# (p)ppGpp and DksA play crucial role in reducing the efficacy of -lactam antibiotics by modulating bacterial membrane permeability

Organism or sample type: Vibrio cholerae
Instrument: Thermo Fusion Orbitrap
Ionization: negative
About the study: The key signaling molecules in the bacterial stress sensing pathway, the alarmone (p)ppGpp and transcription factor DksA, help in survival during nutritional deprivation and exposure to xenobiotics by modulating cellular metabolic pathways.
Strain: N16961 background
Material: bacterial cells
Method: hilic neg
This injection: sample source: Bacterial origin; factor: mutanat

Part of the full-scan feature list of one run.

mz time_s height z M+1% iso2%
161.8422 95 1.2e4 - - -
220.0286 95 1.2e4 - - -
338.6889 95 1.2e4 - - -
704.3575 95 1.2e4 - - -
707.4429 95 1.2e4 - - -
281.0371 95 1.0e4 - - -
138.8899 95 1.0e4 - - -
157.0141 95 1.0e4 - - -
159.8451 95 9.3e3 - - -
693.4718 95 9.0e3 - - -
163.8393 95 8.8e3 - - -
181.0506 95 7.9e3 - - -
204.9575 95 7.8e3 - - -
646.4539 95 7.2e3 - - -
644.4384 95 6.9e3 - - -
192.9586 95 6.1e3 - - -
116.9207 95 6.1e3 - - -
188.0564 95 5.9e3 - - -
380.8893 95 5.7e3 - - -
161.0091 97 4.8e4 - - -
208.9346 97 3.0e4 - - -
100.9335 97 1.8e4 - - -
336.1698 97 1.4e4 - - -
329.1527 97 1.3e4 - - -
210.9317 97 1.1e4 - - -
293.1509 97 1.0e4 - - -
221.9707 97 1.0e4 - - -
295.0163 97 9.4e3 - - -
237.8350 97 9.1e3 - - -
312.1722 97 8.6e3 - - -
173.0042 97 6.9e3 - - -
220.0383 97 6.5e3 - - -
112.8969 99 4.3e4 - - -
94.9806 99 8.5e3 - - -
185.1547 99 7.2e3 - - -
346.9283 99 5.4e3 - - -
110.8998 101 4.8e4 - - -
451.1711 101 1.4e4 - - -
159.9391 101 7.4e3 - - -
88.0402 101 7.0e3 - - -
132.8862 101 6.7e3 - - -
148.8637 101 6.3e3 - - -
230.1592 102 1.2e4 - - -
130.9572 102 8.5e3 - - -
202.0277 104 1.5e4 - - -
163.9021 104 1.3e4 - - -
846.9796 104 1.2e4 - - -
242.9854 104 9.9e3 - - -
114.8940 104 8.3e3 - - -
111.0077 104 6.4e3 - - -
112.0168 106 3.5e4 - - -
844.9831 106 1.8e4 - - -
841.2425 106 1.2e4 - - -
948.2474 106 8.0e3 - - -
308.2364 108 5.9e4 1 17 33
148.9936 108 2.5e4 - - -
161.9051 108 1.8e4 - - -
450.1773 108 1.4e4 - - -
227.0674 108 1.3e4 - - -
336.2677 108 1.3e4 - - -
506.6327 108 1.0e4 - - -
844.2374 108 9.4e3 - - -
165.0192 109 6.0e4 - - -
844.3174 109 1.7e4 - - -
260.0440 111 7.9e3 - - -
410.2220 111 6.9e3 - - -
842.9859 113 1.4e4 - - -
950.7436 113 1.3e4 - - -
168.0666 113 1.1e4 - - -
280.2050 113 1.1e4 - - -
791.3140 113 1.0e4 - - -
111.0091 113 8.2e3 - - -
876.0054 115 1.4e4 - - -
700.3124 115 9.8e3 - - -
987.6566 115 9.6e3 - - -
843.6515 117 1.5e4 - - -
846.3147 117 1.2e4 - - -
623.9967 117 1.2e4 - - -
986.9904 117 1.1e4 - - -
893.0075 117 1.1e4 - - -
842.3196 117 9.9e3 - - -
988.3219 117 9.4e3 - - -
944.7613 117 8.6e3 - - -
702.3094 118 1.6e4 - - -
877.2603 118 1.5e4 1 81 -
639.6672 118 1.4e4 - - -
701.6440 118 1.4e4 - - -
950.2447 118 1.4e4 - - -
841.7409 118 1.4e4 - - -
945.7598 118 1.3e4 - - -
186.9829 118 1.3e4 - - -
733.3316 118 1.2e4 - - -
665.6425 118 7.1e3 - - -
731.3345 120 2.5e4 - - -
445.3218 120 2.4e4 - - -
842.0012 120 1.7e4 - - -
803.3368 120 1.6e4 - - -
589.3267 120 1.1e4 - - -
549.9966 120 1.0e4 - - -
166.9752 120 9.2e3 - - -
693.3360 122 4.9e4 1 30 -
354.9860 122 4.6e4 - - -
659.3320 122 3.2e4 - - -
658.0007 122 2.9e4 - - -
436.4881 122 2.8e4 - - -
767.3356 122 2.6e4 - - -
678.3310 122 2.6e4 - - -
552.6598 122 2.5e4 - - -
500.9879 122 2.5e4 - - -
661.3288 122 2.2e4 - - -
730.6686 122 2.1e4 - - -
481.9886 122 2.1e4 - - -
462.3239 122 2.1e4 - - -
357.9817 122 2.0e4 - - -
692.0046 122 2.0e4 - - -
698.6618 122 1.9e4 - - -
837.6741 122 1.9e4 - - -
642.9954 122 1.8e4 - - -
700.9780 122 1.8e4 - - -
800.6746 122 1.8e4 - - -
446.6531 122 1.8e4 - - -
587.3293 122 1.7e4 - - -
732.6660 122 1.6e4 - - -
606.9941 122 1.6e4 - - -
875.3388 122 1.6e4 - - -
927.6770 122 1.4e4 - - -
819.0076 122 1.4e4 - - -
353.9876 122 1.4e4 - - -
747.6699 122 1.4e4 - - -
428.9854 122 1.3e4 - - -
748.3367 122 1.2e4 - - -
946.6773 122 1.2e4 3 211 -
941.5171 122 1.2e4 - - -
408.6549 122 1.2e4 - - -
981.6779 122 1.1e4 - - -
458.9956 122 1.1e4 - - -
948.7459 122 1.1e4 2 100 -
643.6617 122 9.1e3 - - -
929.7637 122 8.9e3 - - -
674.3366 122 8.3e3 - - -
944.0130 124 5.2e4 - - -
838.5058 124 4.9e4 1 83 36
460.9925 124 4.7e4 - - -
497.6597 124 4.4e4 - - -
980.0146 124 4.3e4 - - -
784.3377 124 3.6e4 - - -
835.5103 124 3.5e4 - - -
692.6703 124 3.3e4 - - -
408.9878 124 2.7e4 3 50 -
199.9703 124 2.6e4 - - -
553.3255 124 2.6e4 - - -
978.0175 124 2.4e4 - - -
517.3242 124 2.3e4 - - -
642.3300 124 2.1e4 - - -
729.3371 124 2.0e4 - - -
463.6553 124 1.9e4 - - -
381.4876 124 1.8e4 - - -
479.9917 124 1.8e4 - - -
781.6746 124 1.8e4 - - -
841.3353 124 1.8e4 - - -
768.6670 124 1.7e4 - - -
384.4833 124 1.7e4 - - -
977.3516 124 1.6e4 - - -
695.6658 124 1.4e4 - - -
890.0115 124 1.3e4 - - -
728.0054 124 1.2e4 - - -
487.4941 124 1.2e4 - - -
405.9922 124 1.2e4 - - -
623.3298 124 1.2e4 - - -
274.4826 124 1.2e4 - - -
461.6581 124 1.1e4 - - -
500.3222 125 4.1e4 - - -
783.6718 125 3.4e4 - - -
659.9977 125 3.4e4 - - -
676.9998 125 3.4e4 - - -
677.6652 125 2.8e4 - - -
382.4862 125 2.8e4 - - -
840.6695 125 2.7e4 3 86 -
768.0012 125 2.6e4 - - -
834.6783 125 2.6e4 3 114 -
873.3423 125 2.5e4 - - -
764.6731 125 2.4e4 - - -
802.0054 125 2.3e4 - - -
838.3400 125 2.3e4 - - -
874.6734 125 2.2e4 - - -
675.0028 125 2.0e4 - - -
947.5082 125 1.9e4 2 95 -
821.0043 125 1.6e4 - - -
479.3259 125 1.6e4 - - -
605.6633 125 1.6e4 - - -
764.0069 125 1.6e4 - - -
438.4849 125 1.6e4 - - -
925.6800 125 1.6e4 - - -
661.9948 125 1.5e4 - - -
434.4909 125 1.5e4 - - -
943.7642 125 1.5e4 2 73 -
804.0020 125 1.4e4 - - -
702.9754 125 1.4e4 - - -
586.6638 125 1.4e4 - - -
942.6815 125 1.3e4 3 261 -
818.3416 125 1.1e4 - - -
190.0370 125 9.3e3 - - -
878.7575 125 9.1e3 - - -
505.3018 125 8.9e3 - - -
929.6740 125 8.9e3 - - -
356.9831 127 6.1e4 - - -
407.9894 127 5.6e4 - - -
108.9196 127 5.4e4 - - -
248.9795 127 5.2e4 - - -
127.9432 127 5.1e4 - - -
106.9226 127 4.7e4 - - -
411.9834 127 4.6e4 - - -
515.9929 127 4.5e4 1 44 83
355.9846 127 4.1e4 - - -
783.0063 127 3.8e4 1 31 88
250.9765 127 3.7e4 - - -
331.4800 127 3.6e4 - - -
302.9813 127 3.5e4 - - -
480.6574 127 3.4e4 - - -
246.9825 127 3.3e4 - - -
766.6701 127 3.2e4 - - -
490.4898 127 3.2e4 - - -
461.9911 127 3.1e4 - - -
516.6586 127 3.0e4 3 66 -
481.3231 127 2.9e4 - - -
489.4913 127 2.9e4 - - -
383.4846 127 2.7e4 - - -
730.0034 127 2.7e4 1 42 91
410.9848 127 2.6e4 - - -
488.4928 127 2.6e4 - - -
551.9941 127 2.5e4 - - -
91.9666 127 2.5e4 - - -
678.9968 127 2.4e4 - - -
275.4811 127 2.4e4 - - -
444.6561 127 2.3e4 - - -
305.9769 127 2.3e4 - - -
551.3284 127 2.1e4 - - -
276.4797 127 2.1e4 - - -
216.9055 127 2.0e4 - - -
466.9837 127 2.0e4 - - -
787.0003 127 1.9e4 - - -
942.0159 127 1.9e4 2 99 -
553.9913 127 1.9e4 - - -
426.9883 127 1.8e4 - - -
410.6524 127 1.8e4 - - -
786.3347 127 1.7e4 - - -
427.6539 127 1.6e4 - - -
820.3394 127 1.6e4 - - -
291.2098 127 1.6e4 - - -
518.6555 127 1.5e4 - - -
568.9957 127 1.5e4 - - -
870.6789 127 1.4e4 - - -
413.9806 127 1.4e4 - - -
513.9959 127 1.4e4 - - -
932.2605 127 1.3e4 - - -
928.3432 127 1.3e4 - - -
983.3433 127 1.3e4 - - -
514.9944 127 1.3e4 3 141 -
588.6609 127 1.2e4 - - -
554.6565 127 1.2e4 - - -
277.4783 127 1.2e4 - - -
492.4868 127 1.2e4 - - -
352.9890 127 1.2e4 - - -
426.3227 127 1.1e4 - - -
747.0053 127 1.1e4 - - -
604.3316 127 1.1e4 - - -
380.4891 127 1.1e4 - - -
769.3326 127 1.0e4 - - -
691.3388 127 1.0e4 - - -
543.4925 127 1.0e4 - - -
218.9026 127 9.8e3 - - -
949.7444 127 9.5e3 - - -
252.9736 127 8.8e3 - - -
498.9907 129 5.6e4 - - -
836.5088 129 5.3e4 2 156 -
696.6645 129 5.2e4 - - -
980.6801 129 4.6e4 - - -
979.3488 129 4.5e4 - - -
944.5126 129 4.0e4 2 134 -
766.0039 129 3.7e4 - - -
981.3458 129 3.5e4 - - -
943.5140 129 3.4e4 - - -
658.6662 129 3.3e4 - - -
327.4859 129 3.3e4 - - -
978.6832 129 3.1e4 1 46 -
676.3340 129 3.0e4 - - -
496.9938 129 2.8e4 - - -
785.6686 129 2.8e4 - - -
872.6765 129 2.8e4 - - -
660.6631 129 2.8e4 - - -
982.0116 129 2.8e4 - - -
874.0076 129 2.7e4 - - -
435.4895 129 2.5e4 - - -
765.3386 129 2.4e4 - - -
834.0128 129 2.4e4 - - -
782.3407 129 2.4e4 - - -
218.9409 129 2.3e4 - - -
437.4865 129 2.2e4 - - -
641.6642 129 2.2e4 - - -
445.9876 129 2.1e4 - - -
640.9987 129 2.0e4 - - -
872.0105 129 2.0e4 - - -
871.3453 129 1.9e4 - - -
550.6627 129 1.8e4 - - -
358.9801 129 1.8e4 - - -
300.9842 129 1.7e4 - - -
926.3455 129 1.7e4 - - -
587.9955 129 1.7e4 - - -
496.3282 129 1.6e4 - - -
501.6534 129 1.5e4 - - -
945.2607 129 1.5e4 1 91 -
332.4786 129 1.5e4 - - -
984.0093 129 1.4e4 - - -
220.9380 129 1.4e4 - - -
945.3443 129 1.4e4 - - -
890.5103 129 1.4e4 2 146 -
843.7387 129 1.4e4 - - -
944.6783 129 1.3e4 - - -
931.2617 129 1.3e4 - - -
892.0088 129 1.3e4 - - -
925.0139 129 1.2e4 - - -
930.2632 129 1.2e4 - - -
845.6513 129 1.2e4 - - -
289.1942 129 1.1e4 - - -
319.2412 129 1.1e4 - - -
749.0015 129 1.1e4 - - -
483.3201 129 1.1e4 - - -
799.3427 129 8.5e3 - - -
499.6565 131 5.3e4 - - -
82.9717 131 5.2e4 - - -
96.9874 131 3.7e4 - - -
802.6711 131 2.6e4 - - -
299.9857 131 2.6e4 - - -
982.6769 131 2.5e4 - - -
127.0163 131 2.4e4 - - -
675.6685 131 2.4e4 - - -
697.9960 131 2.4e4 - - -
801.3396 131 2.2e4 - - -
927.0116 131 2.2e4 - - -
491.4884 131 2.2e4 - - -
482.6545 131 1.9e4 - - -
443.9903 131 1.8e4 - - -
640.3331 131 1.8e4 - - -
819.6734 131 1.7e4 - - -
110.9167 131 1.7e4 - - -
800.0089 131 1.6e4 - - -
657.3346 131 1.6e4 - - -
728.6717 131 1.5e4 - - -
606.3283 131 1.5e4 - - -
679.6624 131 1.4e4 - - -
836.3423 131 1.3e4 - - -
604.9970 131 1.3e4 - - -
836.2589 131 1.3e4 2 135 -
842.7395 131 1.2e4 - - -
879.2561 131 1.1e4 - - -
214.9085 133 1.5e4 - - -
133.0141 133 1.4e4 - - -
129.0556 134 5.6e4 - - -
128.0352 134 5.4e4 - - -
115.0399 134 5.2e4 - - -
393.2780 134 5.1e4 - - -
102.0195 134 4.9e4 - - -
112.9854 134 4.0e4 - - -
142.0508 134 3.7e4 - - -
73.0293 134 3.7e4 - - -
98.0246 134 3.6e4 - - -
88.0038 134 3.2e4 - - -
129.0192 134 2.8e4 - - -
158.0822 134 2.7e4 - - -
187.0975 134 2.7e4 - - -
173.0818 134 2.5e4 - - -
159.0662 134 2.2e4 - - -
144.0665 134 2.0e4 - - -
395.2750 134 1.8e4 - - -
424.2472 134 1.7e4 - - -
130.0508 134 1.4e4 - - -
112.9991 134 1.3e4 - - -
145.0869 134 1.3e4 - - -
185.0819 134 1.1e4 - - -
130.9572 134 8.2e3 - - -
220.9711 136 5.5e4 - - -
449.1739 136 5.1e4 - - -
144.8696 136 3.8e4 - - -
184.9858 136 3.8e4 - - -
143.0712 136 3.7e4 - - -
171.1026 136 3.5e4 - - -
717.4715 136 3.5e4 - - -
157.0869 136 3.3e4 - - -
265.1480 136 3.2e4 - - -
146.8666 136 3.1e4 - - -
410.2220 136 2.9e4 - - -
128.8920 136 2.6e4 - - -
339.2001 136 2.4e4 - - -
130.8890 136 2.3e4 - - -
100.0039 136 2.2e4 - - -
112.0402 136 2.1e4 - - -
265.1326 136 1.8e4 - - -
166.9837 136 1.7e4 - - -
185.1183 136 1.5e4 - - -
131.0712 136 1.5e4 - - -
